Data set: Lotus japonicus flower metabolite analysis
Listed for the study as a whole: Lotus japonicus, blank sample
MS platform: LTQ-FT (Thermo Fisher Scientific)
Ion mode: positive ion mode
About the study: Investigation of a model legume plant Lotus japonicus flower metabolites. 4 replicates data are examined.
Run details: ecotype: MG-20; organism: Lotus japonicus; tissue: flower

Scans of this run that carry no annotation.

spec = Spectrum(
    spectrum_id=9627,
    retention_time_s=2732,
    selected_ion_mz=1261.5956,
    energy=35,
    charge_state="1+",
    x=[395.169, 407.440, 423.293, 435.347, 453.224, 471.104, 567.043, 579.349, 597.130, 611.318, 615.134, 629.199, 755.098, 760.947, 772.403, 773.159, 775.430, 776.612, 777.256, 791.011, 923.260, 936.915, 952.517, 953.175, 1081.033, 1098.948, 1115.105, 1211.181],
    i=[5, 11, 7, 27, 32, 19, 6, 18, 71, 13, 79, 6, 88, 21, 15, 55, 16, 14, 8, 100, 8, 11, 30, 90, 6, 24, 84, 11]
)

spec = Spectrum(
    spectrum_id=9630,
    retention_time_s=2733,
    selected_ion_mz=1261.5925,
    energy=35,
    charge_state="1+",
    x=[407.408, 423.256, 435.302, 453.173, 471.163, 567.065, 579.150, 597.169, 611.257, 614.427, 615.111, 629.186, 647.129, 755.205, 761.069, 772.973, 775.539, 777.118, 790.304, 791.014, 937.198, 952.186, 952.949, 1098.199, 1099.000, 1115.152, 1211.427, 1212.426],
    i=[5, 7, 28, 32, 11, 6, 13, 61, 14, 6, 58, 7, 5, 77, 11, 67, 10, 16, 19, 79, 7, 6, 100, 5, 19, 65, 14, 5]
)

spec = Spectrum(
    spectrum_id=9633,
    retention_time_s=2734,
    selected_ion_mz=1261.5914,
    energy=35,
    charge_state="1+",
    x=[407.472, 423.156, 435.247, 453.338, 471.186, 567.196, 579.232, 597.016, 611.163, 614.429, 615.112, 628.809, 755.148, 760.938, 772.998, 775.457, 776.683, 777.418, 791.077, 923.047, 937.240, 952.564, 953.268, 1098.341, 1099.002, 1115.005, 1211.353, 1212.354],
    i=[9, 7, 26, 28, 17, 8, 21, 67, 19, 7, 70, 8, 86, 16, 61, 8, 12, 6, 100, 6, 6, 27, 84, 9, 26, 80, 30, 6]
)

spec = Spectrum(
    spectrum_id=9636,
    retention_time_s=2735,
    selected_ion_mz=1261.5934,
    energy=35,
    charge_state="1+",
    x=[395.433, 407.368, 423.228, 435.350, 453.232, 470.820, 471.437, 565.395, 567.164, 579.117, 597.160, 611.125, 614.631, 615.333, 755.197, 761.307, 773.015, 775.641, 777.167, 790.989, 936.942, 952.448, 953.075, 1081.039, 1099.119, 1115.108, 1211.397, 1212.451],
    i=[6, 6, 7, 24, 42, 8, 6, 8, 7, 17, 61, 15, 24, 46, 96, 9, 88, 8, 16, 100, 7, 14, 79, 6, 27, 99, 30, 10]
)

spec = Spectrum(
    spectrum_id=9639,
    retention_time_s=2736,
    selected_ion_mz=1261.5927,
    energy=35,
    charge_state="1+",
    x=[407.474, 435.222, 453.176, 471.175, 579.320, 597.028, 611.206, 614.689, 615.307, 628.919, 754.712, 755.315, 761.234, 773.037, 775.512, 776.560, 777.392, 790.939, 936.906, 952.456, 953.114, 1098.190, 1099.135, 1114.503, 1115.190, 1211.402, 1212.419, 1243.257],
    i=[8, 23, 31, 10, 15, 62, 9, 11, 52, 6, 7, 54, 9, 75, 8, 8, 10, 100, 15, 31, 69, 9, 22, 12, 74, 62, 29, 12]
)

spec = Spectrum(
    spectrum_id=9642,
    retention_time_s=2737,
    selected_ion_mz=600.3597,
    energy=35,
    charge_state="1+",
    x=[271.141, 289.065, 420.857, 437.166, 450.881, 557.246, 564.964, 581.556, 582.887],
    i=[3, 21, 7, 3, 39, 3, 2, 3, 100]
)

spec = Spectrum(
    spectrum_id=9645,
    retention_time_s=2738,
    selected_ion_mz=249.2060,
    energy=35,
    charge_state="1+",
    x=[101.010, 115.033, 117.089, 172.996, 174.033, 175.007, 231.085],
    i=[6, 30, 10, 100, 3, 6, 5]
)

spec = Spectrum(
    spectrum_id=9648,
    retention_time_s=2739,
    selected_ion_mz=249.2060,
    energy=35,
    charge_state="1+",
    x=[101.110, 114.994, 116.962, 173.028, 174.054, 174.999, 230.999],
    i=[5, 32, 13, 100, 4, 6, 3]
)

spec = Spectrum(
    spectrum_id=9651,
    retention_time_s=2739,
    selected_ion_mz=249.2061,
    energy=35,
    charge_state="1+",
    x=[100.986, 114.960, 117.007, 173.000, 174.090, 175.019, 231.055],
    i=[6, 34, 13, 100, 4, 7, 4]
)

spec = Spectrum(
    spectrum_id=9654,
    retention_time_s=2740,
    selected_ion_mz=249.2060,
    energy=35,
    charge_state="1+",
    x=[101.060, 114.958, 117.076, 173.036, 174.166, 175.177, 230.991],
    i=[5, 31, 11, 100, 4, 5, 6]
)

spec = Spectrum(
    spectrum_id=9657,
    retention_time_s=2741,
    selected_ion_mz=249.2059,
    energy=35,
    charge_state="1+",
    x=[101.075, 117.107, 173.052, 174.060, 174.996, 230.976],
    i=[5, 12, 100, 4, 6, 5]
)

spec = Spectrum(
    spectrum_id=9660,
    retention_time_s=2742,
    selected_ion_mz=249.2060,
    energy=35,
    x=[101.002, 114.963, 173.017, 174.058, 175.153, 230.924],
    i=[6, 30, 100, 5, 6, 5]
)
